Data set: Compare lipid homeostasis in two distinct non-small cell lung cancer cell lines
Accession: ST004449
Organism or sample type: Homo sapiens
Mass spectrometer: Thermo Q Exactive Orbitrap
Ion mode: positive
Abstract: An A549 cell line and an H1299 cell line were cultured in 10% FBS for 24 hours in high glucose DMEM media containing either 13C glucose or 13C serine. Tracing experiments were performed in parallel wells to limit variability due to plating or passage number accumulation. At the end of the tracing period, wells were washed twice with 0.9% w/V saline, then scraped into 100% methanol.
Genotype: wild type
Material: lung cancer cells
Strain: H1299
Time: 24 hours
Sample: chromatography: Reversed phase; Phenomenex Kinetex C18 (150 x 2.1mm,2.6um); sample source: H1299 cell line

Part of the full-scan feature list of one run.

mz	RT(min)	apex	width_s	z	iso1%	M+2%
1544.1590	13.60	3.9e5	6	-	-	-
1581.2131	13.60	3.3e5	4	-	-	-
788.5856	13.61	1.2e6	7	-	-	-
1584.2247	13.61	6.3e5	5	-	-	-
798.5401	13.61	4.9e5	7	-	-	-
1559.2071	13.61	4.7e5	6	-	-	-
691.5979	13.62	2.1e6	7	-	-	-
791.5964	13.62	1.8e6	7	-	-	-
747.5997	13.62	1.6e6	4	1	47	-
738.6045	13.62	6.0e5	7	-	-	-
1489.1547	13.62	5.7e5	4	1	137	-
1147.3281	13.62	3.9e5	4	-	-	-
796.5648	13.62	3.4e5	4	-	-	-
801.6110	13.63	1.8e6	10	1	58	37
789.5889	13.63	1.2e6	5	-	-	-
739.6078	13.63	8.5e5	7	-	-	-
780.5527	13.63	8.4e5	7	-	-	-
757.5686	13.63	7.4e5	4	-	-	-
1486.1437	13.63	7.2e5	5	1	81	-
795.7013	13.63	6.1e5	5	-	-	-
755.6263	13.63	5.7e5	8	1	68	-
1554.1907	13.63	5.1e5	4	-	-	-
743.6228	13.63	4.8e5	6	-	-	-
821.6160	13.63	2.0e6	5	1	42	18
740.5202	13.63	1.4e6	8	-	-	-
1478.1154	13.63	1.3e6	4	1	127	62
1510.1224	13.63	6.6e5	5	1	104	-
741.6151	13.63	5.9e5	5	-	-	-
746.5957	13.63	4.8e5	5	-	-	-
799.5455	13.63	3.7e5	3	-	-	-
828.6196	13.63	3.2e5	5	-	-	-
818.6056	13.64	2.2e6	7	1	54	-
735.5972	13.64	1.4e6	10	1	69	43
692.6020	13.64	1.1e6	7	-	-	-
850.6249	13.64	6.7e5	6	-	-	-
1571.1810	13.64	4.9e5	9	-	-	-
577.4907	13.64	3.4e5	5	-	-	-
577.5189	13.65	1.9e6	5	1	37	-
847.6158	13.65	6.2e5	12	-	-	-
569.2994	13.66	5.9e5	12	-	-	-
741.5243	13.66	5.6e5	7	-	-	-
742.6184	13.66	5.3e5	6	-	-	-
845.6085	13.66	4.9e5	12	-	-	-
703.5738	13.66	2.4e5	4	-	-	-
758.6194	13.67	1.0e6	5	1	76	-
781.5568	13.67	6.4e5	6	-	-	-
756.6125	13.67	5.5e5	5	-	-	-
866.6367	13.67	4.9e5	5	-	-	-
540.5351	13.67	4.1e5	5	-	-	-
818.6272	13.68	1.6e6	5	-	-	-
759.5744	13.68	1.3e6	7	-	-	-
848.6178	13.68	1.1e6	6	1	59	-
846.6129	13.68	8.6e5	13	-	-	-
688.5269	13.68	7.7e5	4	1	46	-
757.6160	13.68	5.3e5	4	-	-	-
853.6337	13.68	5.2e5	8	-	-	-
747.6390	13.68	3.1e5	6	-	-	-
1564.2416	13.69	1.3e6	7	1	74	62
733.6221	13.69	6.6e5	5	1	48	-
852.6312	13.69	4.1e5	9	-	-	-
807.6494	13.69	1.4e6	5	-	-	-
809.6564	13.69	1.2e6	5	-	-	-
660.6140	13.69	3.4e5	4	-	-	-
1546.1793	13.70	2.2e6	5	1	96	66
1551.1958	13.70	2.2e6	7	1	79	68
806.6439	13.70	1.2e6	9	-	-	-
844.6058	13.70	9.0e5	10	-	-	-
851.6270	13.71	9.3e5	7	-	-	-
753.6022	13.71	5.2e5	5	-	-	-
785.5908	13.71	4.5e5	4	-	-	-
1563.2379	13.72	1.5e6	7	-	-	-
1574.2718	13.72	5.3e5	8	1	83	-
843.6372	13.72	5.1e5	3	-	-	-
547.3993	13.72	4.0e5	4	-	-	-
603.5221	13.72	2.9e5	4	-	-	-
1587.2467	13.73	2.4e6	6	1	105	-
1550.1923	13.73	2.4e6	6	-	-	-
1600.2879	13.73	7.9e5	3	-	-	-
819.6165	13.73	6.9e5	3	-	-	-
755.5696	13.73	6.9e5	4	-	-	-
1542.1885	13.73	4.5e5	6	-	-	-
743.6259	13.73	4.4e5	4	-	-	-
1593.2681	13.74	9.2e5	6	1	84	95
824.5563	13.74	4.8e5	6	-	-	-
1545.2006	13.74	4.4e5	4	-	-	-
620.5656	13.74	3.2e5	4	-	-	-
812.5943	13.75	2.0e6	3	-	-	-
767.5398	13.75	1.4e6	6	-	-	-
756.5552	13.75	7.8e5	6	-	-	-
823.6311	13.75	7.2e5	3	-	-	-
802.5861	13.75	6.1e5	4	-	-	-
651.5345	13.75	4.0e5	4	-	-	-
1505.1353	13.75	3.8e5	6	1	107	-
779.5695	13.76	1.1e6	6	1	45	52
762.6139	13.76	9.1e5	4	-	-	-
805.5972	13.76	8.9e5	5	-	-	-
606.5446	13.76	5.8e5	4	-	-	-
1538.1755	13.76	4.6e5	4	-	-	-
827.5667	13.76	3.8e5	6	-	-	-
603.5101	13.76	3.6e5	6	-	-	-
